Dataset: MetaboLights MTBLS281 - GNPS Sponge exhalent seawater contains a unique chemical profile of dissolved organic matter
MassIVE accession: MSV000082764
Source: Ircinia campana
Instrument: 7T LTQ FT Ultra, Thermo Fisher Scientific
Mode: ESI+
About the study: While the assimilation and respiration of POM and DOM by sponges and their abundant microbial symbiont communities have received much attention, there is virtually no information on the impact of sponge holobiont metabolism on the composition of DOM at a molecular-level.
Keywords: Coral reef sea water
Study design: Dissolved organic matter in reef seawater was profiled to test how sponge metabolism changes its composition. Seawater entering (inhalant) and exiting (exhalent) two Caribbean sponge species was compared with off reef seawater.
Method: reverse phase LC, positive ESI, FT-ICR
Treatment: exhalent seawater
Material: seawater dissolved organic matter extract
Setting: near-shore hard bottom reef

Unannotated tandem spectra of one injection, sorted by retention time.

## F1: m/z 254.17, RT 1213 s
147.0828 [34]
148.1109 [27]
181.0181 [31]
182.0742 [41]
202.0835 [33]
203.1860 [33]
204.1150 [100]
205.1485 [22]
220.1257 [21]
236.0557 [77]

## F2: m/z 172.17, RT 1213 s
59.9009 [2]
89.0081 [2]
116.0400 [14]
130.0297 [38]
153.9811 [3]
155.0041 [2]
172.1672 [100]

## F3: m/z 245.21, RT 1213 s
171.1341 [12]
185.1709 [10]
187.1196 [8]
189.1354 [9]
199.0801 [26]
202.8846 [28]
213.1180 [11]
217.0961 [46]
227.0743 [100]
228.2099 [12]

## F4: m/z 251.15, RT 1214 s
163.0517 [20]
179.0054 [37]
189.1690 [19]
190.9891 [86]
200.0753 [28]
201.1216 [48]
203.0821 [14]
205.0142 [89]
209.0238 [10]
233.1368 [100]

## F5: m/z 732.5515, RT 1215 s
265.1762 [12]
409.3172 [12]
466.9075 [12]
533.1421 [15]
588.1557 [13]
670.5276 [41]
686.3091 [19]
691.8798 [12]
695.9888 [17]
714.1431 [100]

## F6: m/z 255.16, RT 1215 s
147.1173 [16]
183.0829 [13]
191.0437 [11]
198.9813 [16]
201.0526 [15]
203.1057 [27]
204.0754 [11]
205.1292 [14]
227.1687 [10]
237.1299 [100]

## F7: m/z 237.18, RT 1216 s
163.1501 [11]
165.1268 [6]
167.1709 [7]
177.0563 [18]
179.0848 [7]
191.1005 [10]
195.0121 [10]
201.2370 [9]
209.0369 [13]
219.0252 [100]

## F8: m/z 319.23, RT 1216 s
187.1265 [5]
235.1136 [5]
255.2013 [8]
259.1026 [11]
273.0657 [27]
275.0558 [4]
283.1325 [19]
301.1403 [100]
302.0758 [5]

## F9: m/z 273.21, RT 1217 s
210.9464 [5]
213.1188 [17]
215.1404 [8]
217.0980 [5]
227.1045 [24]
229.1162 [4]
231.2069 [9]
245.1237 [10]
255.1552 [100]
256.0382 [11]

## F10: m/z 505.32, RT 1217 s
253.0392 [38]
377.1742 [11]
445.2108 [8]
447.2831 [9]
459.3303 [9]
461.4173 [9]
469.2185 [21]
477.0031 [8]
487.0708 [100]
488.0707 [16]

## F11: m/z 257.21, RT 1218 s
187.1540 [7]
197.0981 [13]
201.1927 [13]
211.1795 [12]
215.0597 [13]
221.0362 [12]
225.1660 [10]
229.1493 [15]
239.0659 [100]
240.1417 [16]

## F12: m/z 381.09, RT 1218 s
235.1424 [12]
252.9819 [9]
278.9679 [6]
306.7769 [6]
309.1570 [5]
335.0010 [11]
338.9117 [5]
345.0686 [14]
362.2416 [13]
363.0143 [100]
